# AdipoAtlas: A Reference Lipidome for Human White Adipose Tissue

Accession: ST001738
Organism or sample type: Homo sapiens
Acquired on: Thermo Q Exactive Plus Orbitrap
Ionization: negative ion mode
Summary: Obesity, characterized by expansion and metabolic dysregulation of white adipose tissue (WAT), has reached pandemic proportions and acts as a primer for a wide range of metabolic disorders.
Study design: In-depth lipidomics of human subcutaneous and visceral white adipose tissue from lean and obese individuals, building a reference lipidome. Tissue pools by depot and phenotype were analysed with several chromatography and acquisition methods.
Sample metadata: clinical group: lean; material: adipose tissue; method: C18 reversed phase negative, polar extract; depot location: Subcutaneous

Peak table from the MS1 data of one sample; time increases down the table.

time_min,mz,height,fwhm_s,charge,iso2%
18.76,884.598,3.7e4,12,-,-
18.77,791.600,2.8e5,18,1,-
18.77,1235.798,6.7e4,11,-,-
18.78,160.976,9.2e4,10,-,-
18.80,1236.801,5.5e4,10,1,-
18.85,764.581,2.8e5,18,-,-
18.85,926.571,5.0e4,16,-,-
18.86,206.972,2.9e5,98,-,-
18.86,858.583,1.1e5,17,1,-
18.86,160.976,9.9e4,4,-,-
18.86,832.568,4.8e4,11,1,-
18.86,134.865,9.6e5,27,-,-
18.87,814.596,6.9e5,18,1,-
18.87,790.596,6.3e5,19,-,-
18.87,610.541,4.9e5,9,1,8
18.87,840.612,2.5e5,17,1,13
18.87,882.584,1.4e5,16,-,-
18.87,765.584,1.3e5,18,1,-
18.87,306.919,1.0e5,19,-,-
18.87,600.512,7.0e4,10,1,-
18.87,374.906,6.1e4,18,-,-
18.87,844.605,4.8e4,14,-,-
18.87,908.599,4.5e4,16,1,-
18.87,662.573,3.9e4,14,-,-
18.88,430.928,3.8e4,22,-,-
18.91,226.966,3.2e5,54,-,-
18.91,384.935,2.8e5,21,-,-
18.91,446.905,1.5e5,21,1,-
18.91,254.917,7.3e4,21,-,-
18.92,727.547,6.7e5,12,-,-
18.92,452.922,1.8e5,20,1,-
18.92,882.622,1.4e5,15,1,16
18.92,795.534,1.2e5,11,1,-
18.92,862.518,1.1e5,11,1,14
18.92,238.931,1.0e5,21,-,-
18.92,883.587,6.9e4,15,-,-
18.92,950.571,5.5e4,13,-,-
18.92,322.904,5.3e4,18,-,-
18.92,368.889,4.2e4,19,-,-
18.92,965.618,3.7e4,11,-,-
18.93,104.954,5.7e4,26,-,-
18.93,582.880,5.7e4,18,-,-
18.93,588.897,4.7e4,17,-,-
18.93,232.914,3.9e4,21,-,-
18.93,442.893,4.2e4,16,-,-
18.95,794.531,2.7e5,10,-,-
18.95,728.550,1.7e5,11,-,-
18.95,514.893,9.5e4,19,-,-
18.95,930.506,5.8e4,10,1,-
18.95,688.588,5.3e4,19,-,-
18.95,795.573,5.2e4,12,-,-
18.95,440.888,4.5e4,22,-,-
18.95,672.593,4.0e4,15,-,-
18.96,378.918,2.9e5,22,1,-
18.96,362.941,1.6e5,21,-,-
18.96,520.909,8.6e4,18,-,-
18.98,372.901,3.9e4,23,-,-
18.99,308.916,3.8e4,20,-,-
18.99,636.557,1.7e5,12,1,10
18.99,317.951,4.1e4,23,-,-
19.00,794.570,9.8e4,12,-,-
19.02,992.637,5.1e4,13,-,-
19.04,620.562,7.6e4,11,-,-
19.05,737.557,9.8e4,10,1,14
19.05,923.646,2.1e5,16,1,-
19.05,722.513,1.2e5,10,-,-
19.05,991.633,8.6e4,12,-,-
19.05,748.528,7.3e4,9,1,-
19.05,640.551,5.2e4,10,-,-
19.05,926.610,5.0e4,15,1,-
19.05,966.695,4.3e4,8,1,-
19.05,1059.621,4.2e4,8,1,-
19.09,859.626,1.6e5,14,-,-
19.09,723.516,5.5e4,9,-,-
19.10,941.682,4.0e4,10,-,-
19.12,940.679,6.2e4,9,-,-
19.17,858.622,3.0e5,21,-,-
19.17,939.602,1.4e5,15,1,18
19.17,770.570,8.9e4,12,1,-
19.18,871.615,3.7e5,15,1,-
19.18,608.562,6.2e4,10,-,-
19.18,793.599,5.2e4,15,1,29
19.18,743.603,5.1e4,7,1,20
19.18,776.559,4.5e4,11,1,-
19.18,134.866,4.3e5,23,-,-
19.18,968.581,1.8e5,25,-,-
19.18,860.628,4.5e4,17,-,-
19.19,802.596,4.4e4,25,-,-
19.20,805.634,3.0e5,12,1,-
19.20,835.616,1.1e5,18,-,-
19.20,902.600,8.9e4,20,-,-
19.20,609.556,5.8e4,10,1,-
19.20,1007.589,4.7e4,14,-,-
19.22,873.621,5.5e4,13,-,-
19.23,806.591,7.4e5,17,1,13
19.23,900.594,5.5e5,21,1,-
19.23,834.613,5.2e5,16,-,-
19.23,752.559,2.6e5,12,1,-
19.23,313.078,5.5e4,8,-,-
19.23,875.582,5.3e4,21,-,-
